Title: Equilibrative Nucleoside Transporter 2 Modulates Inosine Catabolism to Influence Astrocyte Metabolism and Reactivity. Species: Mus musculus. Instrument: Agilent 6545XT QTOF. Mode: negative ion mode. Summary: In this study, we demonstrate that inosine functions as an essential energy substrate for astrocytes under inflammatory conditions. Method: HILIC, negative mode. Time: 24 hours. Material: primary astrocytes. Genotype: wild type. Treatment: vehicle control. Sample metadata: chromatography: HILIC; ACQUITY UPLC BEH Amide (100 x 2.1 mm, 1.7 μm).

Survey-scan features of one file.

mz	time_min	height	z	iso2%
166.0	1.88	2.9e3	-	-
92.9	1.88	2.0e3	-	-
237.0	1.88	1.4e3	-	-
94.9	1.88	1.3e3	-	-
146.0	1.88	9.2e2	-	-
88.0	1.88	8.8e2	-	-
135.0	1.88	8.2e2	-	-
181.0	1.88	6.5e2	-	-
258.9	1.89	3.7e3	-	-
257.9	1.89	7.9e2	-	-
199.0	1.90	1.4e3	-	-
234.0	1.90	7.8e2	-	-
97.0	1.91	1.5e3	-	-
199.0	2.08	7.6e2	-	-
203.0	2.09	6.4e2	-	-
232.9	2.09	4.9e2	-	-
97.0	2.09	4.8e2	-	-
134.9	2.09	4.3e2	-	-
258.9	2.10	3.5e3	1	10
257.9	2.10	7.7e2	-	-
130.9	2.10	3.9e2	-	-
85.0	2.11	3.9e3	-	-
146.0	2.11	1.2e3	-	-
98.9	2.12	2.1e5	1	24
83.0	2.12	1.3e4	-	-
92.9	2.12	1.9e3	-	-
94.9	2.12	1.1e3	-	-
67.0	2.13	6.1e2	-	-
160.8	2.16	6.6e2	-	-
162.8	2.16	5.9e2	-	-
157.0	2.17	7.3e2	-	-
164.1	2.20	6.8e2	-	-
257.9	2.20	4.4e2	-	-
89.0	2.26	1.1e3	-	-
260.1	2.36	4.0e3	1	-
216.1	2.36	1.9e3	-	-
159.1	2.36	1.5e3	-	-
355.1	2.36	5.2e2	-	-
329.1	2.38	4.0e2	-	-
218.1	2.39	1.4e3	-	-
59.0	2.40	4.8e2	-	-
130.1	2.41	1.5e3	-	-
65.0	2.43	6.8e2	-	-
154.9	2.43	4.9e2	-	-
141.0	2.44	7.2e2	-	-
173.0	2.45	6.2e2	-	-
72.0	2.46	1.0e3	-	-
134.1	2.49	1.2e3	-	-
451.0	2.49	8.0e2	-	-
153.0	2.49	6.4e2	-	-
140.0	2.49	5.9e2	-	-
236.0	2.49	5.1e2	-	-
214.0	2.50	9.0e4	1	21
197.0	2.50	2.3e3	-	-
117.0	2.50	1.4e3	-	-
199.0	2.50	6.3e2	-	-
453.0	2.50	5.6e2	-	-
340.1	2.50	5.5e2	-	-
89.0	2.50	5.5e2	-	-
127.0	2.53	3.9e2	-	-
151.0	2.54	4.0e3	-	-
328.0	2.54	2.4e3	-	-
334.1	2.54	6.5e2	-	-
148.0	2.55	9.0e2	-	-
219.0	2.55	8.2e2	-	-
212.0	2.56	7.3e2	-	-
128.0	2.58	7.4e3	-	-
237.1	2.58	3.1e3	-	-
146.0	2.58	7.3e2	-	-
121.0	2.62	4.0e3	-	-
77.0	2.69	1.5e3	-	-
146.0	2.72	1.2e3	-	-
124.0	2.73	3.5e4	-	-
249.0	2.74	1.4e3	-	-
165.0	2.74	1.2e3	-	-
271.0	2.75	2.1e3	-	-
190.0	2.82	4.9e2	-	-
249.0	2.82	1.6e3	-	-
206.0	2.87	6.4e2	-	-
352.1	2.87	2.4e3	-	-
59.0	2.87	8.1e2	-	-
141.0	2.87	5.0e2	-	-
116.1	2.90	8.2e2	-	-
173.0	2.92	4.4e2	-	-
180.1	2.93	7.5e2	-	-
173.0	2.97	3.8e2	-	-
271.0	3.00	1.8e3	-	-
237.1	3.00	8.0e2	-	-
128.0	3.02	3.4e3	-	-
124.0	3.04	1.0e5	1	2
80.0	3.04	3.9e4	-	-
249.0	3.04	2.9e3	-	-
82.0	3.05	1.3e3	-	-
173.0	3.14	4.3e2	-	-
217.0	3.15	1.6e3	-	-
181.1	3.15	8.0e2	-	-
201.0	3.16	1.2e3	-	-
187.1	3.19	4.3e2	-	-
154.9	3.21	8.1e2	-	-
77.0	3.22	1.9e3	-	-
135.0	3.23	7.0e2	-	-
173.0	3.24	1.2e3	-	-
114.1	3.27	9.4e2	-	-
95.0	3.28	6.5e2	-	-
119.0	3.29	4.2e3	-	-
159.0	3.29	6.7e2	-	-
141.0	3.30	2.3e3	-	-
294.9	3.30	9.9e2	-	-
392.9	3.31	1.9e3	-	-
394.9	3.31	5.0e2	-	-
492.9	3.31	4.6e2	-	-
644.8	3.31	4.4e2	-	-
490.9	3.32	1.3e3	-	-
115.0	3.32	9.7e2	-	-
312.9	3.32	4.1e2	-	-
742.8	3.32	4.0e2	-	-
408.9	3.32	3.6e3	-	-
588.8	3.32	3.3e3	-	-
506.9	3.32	3.0e3	1	29
310.9	3.32	2.3e3	-	-
590.8	3.32	1.0e3	-	-
410.9	3.32	9.1e2	-	-
854.7	3.32	3.9e2	-	-
604.9	3.33	2.1e3	-	-
785.8	3.33	6.1e2	-	-
686.8	3.34	4.6e3	-	-
688.8	3.34	2.1e3	1	18
882.8	3.35	2.5e3	1	-
786.8	3.35	2.1e3	1	21
606.9	3.35	7.8e2	-	-
784.8	3.36	3.8e3	-	-
982.7	3.36	2.1e3	1	29
884.8	3.36	1.6e3	-	-
1176.7	3.36	5.5e2	-	-
980.7	3.37	2.8e3	1	-
1078.7	3.37	1.1e3	-	-
1178.7	3.37	7.7e2	-	-
687.8	3.37	4.5e2	-	-
1080.7	3.38	9.9e2	1	-
1276.7	3.38	4.5e2	-	-
886.8	3.38	4.4e2	-	-
1274.7	3.42	4.2e2	-	-
59.0	3.43	1.7e5	-	-
646.9	3.43	4.6e4	-	-
648.9	3.44	1.5e4	-	-
746.8	3.44	1.2e4	1	13
745.9	3.44	2.6e3	-	-
356.9	3.44	7.2e2	-	-
257.0	3.45	2.4e3	-	-
990.8	3.45	4.2e2	-	-
157.0	3.46	3.6e5	-	-
650.9	3.46	1.7e3	-	-
1041.8	3.46	4.8e2	-	-
744.8	3.47	3.0e4	-	-
647.9	3.47	3.2e3	-	-
159.0	3.48	1.5e4	-	-
1040.8	3.48	2.1e3	-	-
846.8	3.48	1.4e3	-	-
1038.8	3.49	2.5e3	1	-
944.8	3.52	9.1e2	-	-
842.8	3.52	1.6e4	1	-
552.9	3.52	1.0e3	-	-
844.8	3.53	7.8e3	-	-
940.8	3.53	6.5e3	1	-
1137.8	3.54	5.7e2	-	-
1187.7	3.54	4.2e2	-	-
942.8	3.55	4.0e3	-	-
60.0	3.57	2.2e3	-	-
452.9	3.58	1.8e4	1	7
943.8	3.58	7.0e2	-	-
1088.8	3.58	5.5e2	1	-
1333.7	3.58	4.2e2	1	-
256.0	3.59	1.1e3	-	-
1136.8	3.59	1.1e3	-	-
1042.8	3.60	5.5e2	-	-
845.8	3.61	9.8e2	-	-
1237.7	3.62	4.8e2	1	-
352.9	3.63	9.7e4	-	-
354.9	3.63	1.3e4	1	-
88.0	3.63	8.1e2	-	-
160.0	3.63	6.3e2	-	-
1186.7	3.63	5.2e2	-	-
450.9	3.64	9.5e4	1	-
548.9	3.64	4.5e4	1	24
158.0	3.64	9.3e3	-	-
1138.8	3.64	9.1e2	1	-
1284.7	3.64	4.3e2	-	-
255.0	3.65	2.4e4	-	-
1234.7	3.65	6.3e2	1	-
353.9	3.66	4.3e3	-	-
61.0	3.69	5.5e2	-	-
1122.8	3.73	4.0e2	-	-
826.9	3.74	4.5e3	1	-
924.8	3.74	1.9e3	1	-
1022.8	3.74	8.9e2	-	-
1024.8	3.74	6.5e2	-	-
434.9	3.75	3.3e4	1	11
532.9	3.75	1.3e4	1	19
630.9	3.75	1.0e4	1	25
728.9	3.75	7.2e3	1	-
